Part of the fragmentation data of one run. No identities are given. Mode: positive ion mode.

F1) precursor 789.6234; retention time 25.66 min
789.622 100
649.451 1
648.954 2
648.453 3
635.944 1
635.443 2

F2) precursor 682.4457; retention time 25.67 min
649.956 8
649.455 31
648.952 78
648.451 100

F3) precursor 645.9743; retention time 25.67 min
310.283 26
309.280 100
271.153 5
265.254 9
95.086 6

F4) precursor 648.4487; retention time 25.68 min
648.451 100
310.283 1
309.280 2

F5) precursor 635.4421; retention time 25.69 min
635.443 100
633.456 1
362.928 1
310.283 1
309.280 1
283.263 1
226.952 4
158.964 1
90.977 1

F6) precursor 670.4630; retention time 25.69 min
670.464 100
636.951 1
636.445 3
635.945 7
635.443 9
310.284 1
309.280 2
265.963 1
226.951 1

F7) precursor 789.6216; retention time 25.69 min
789.623 100
788.066 1
670.966 1
670.460 1
648.954 1
648.451 1
635.946 1
635.444 2

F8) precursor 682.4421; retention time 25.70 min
649.955 8
649.453 29
648.952 80
648.450 100

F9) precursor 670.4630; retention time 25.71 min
670.464 100
636.949 1
636.446 1
635.944 3
635.443 3
310.283 1
309.280 3

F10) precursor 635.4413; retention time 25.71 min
635.443 100
633.458 1
362.927 1
309.280 2
283.265 1
226.952 4
90.977 1

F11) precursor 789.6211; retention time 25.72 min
789.622 100
670.965 2
670.463 2
648.950 1
635.946 1
635.445 1

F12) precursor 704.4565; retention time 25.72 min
671.969 11
671.468 34
670.966 88
670.464 100
648.951 4
636.447 4
635.945 9
635.442 12
362.927 5
226.952 11
90.977 6

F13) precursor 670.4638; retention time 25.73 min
670.464 100
635.944 1
635.443 1
310.284 1
309.280 4

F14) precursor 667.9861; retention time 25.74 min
635.943 9
635.443 16
310.284 20
309.280 100
81.070 5
69.070 5

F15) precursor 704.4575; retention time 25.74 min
671.969 11
671.468 34
670.966 81
670.464 100
635.945 4
635.442 5
226.952 8
90.977 5

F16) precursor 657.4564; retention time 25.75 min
657.456 100
626.940 1
626.439 2
622.440 1
309.280 4
283.264 1

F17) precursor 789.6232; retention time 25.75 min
789.623 100
671.466 2
670.967 4
670.463 6
657.458 2
635.945 1

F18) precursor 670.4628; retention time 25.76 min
670.464 100
310.283 1
309.280 5

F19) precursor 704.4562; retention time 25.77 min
671.969 10
671.467 37
670.966 83
670.464 100
226.952 5

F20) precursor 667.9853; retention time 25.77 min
310.283 22
309.280 100
95.086 5
69.070 4

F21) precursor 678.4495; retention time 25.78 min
678.451 100
648.452 10
309.277 3
226.952 3

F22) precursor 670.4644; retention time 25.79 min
670.464 100
310.284 1
309.280 5

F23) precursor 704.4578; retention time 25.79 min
671.968 11
671.467 34
670.965 78
670.463 100
226.952 5

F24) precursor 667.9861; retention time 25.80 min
310.283 25
309.280 100
265.252 5
83.086 4
81.070 5
69.070 5

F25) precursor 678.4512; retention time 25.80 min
678.451 100
648.452 6

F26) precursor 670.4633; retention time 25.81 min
670.464 100
310.284 2
309.280 5

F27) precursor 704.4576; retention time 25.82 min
671.968 10
671.467 34
670.966 77
670.464 100
226.952 6

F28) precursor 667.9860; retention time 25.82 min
310.283 20
309.280 100
265.253 4
95.086 4
81.070 4

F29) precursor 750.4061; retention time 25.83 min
712.382 16
711.380 50
710.383 45
709.381 100
648.451 4
473.151 4
472.154 5
471.151 14
331.147 14
299.025 7
271.076 4
219.094 24
191.144 8
147.117 6

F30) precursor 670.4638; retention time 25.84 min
670.464 100
310.284 1
309.280 4

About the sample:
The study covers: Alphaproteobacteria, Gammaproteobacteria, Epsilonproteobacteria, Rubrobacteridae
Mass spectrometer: maXis
Study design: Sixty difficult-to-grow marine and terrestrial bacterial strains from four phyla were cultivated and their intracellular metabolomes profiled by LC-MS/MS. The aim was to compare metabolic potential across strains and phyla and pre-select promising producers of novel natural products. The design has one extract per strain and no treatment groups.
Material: bacterial cells
Method: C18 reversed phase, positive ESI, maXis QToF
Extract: acetone extract of biomass
Title: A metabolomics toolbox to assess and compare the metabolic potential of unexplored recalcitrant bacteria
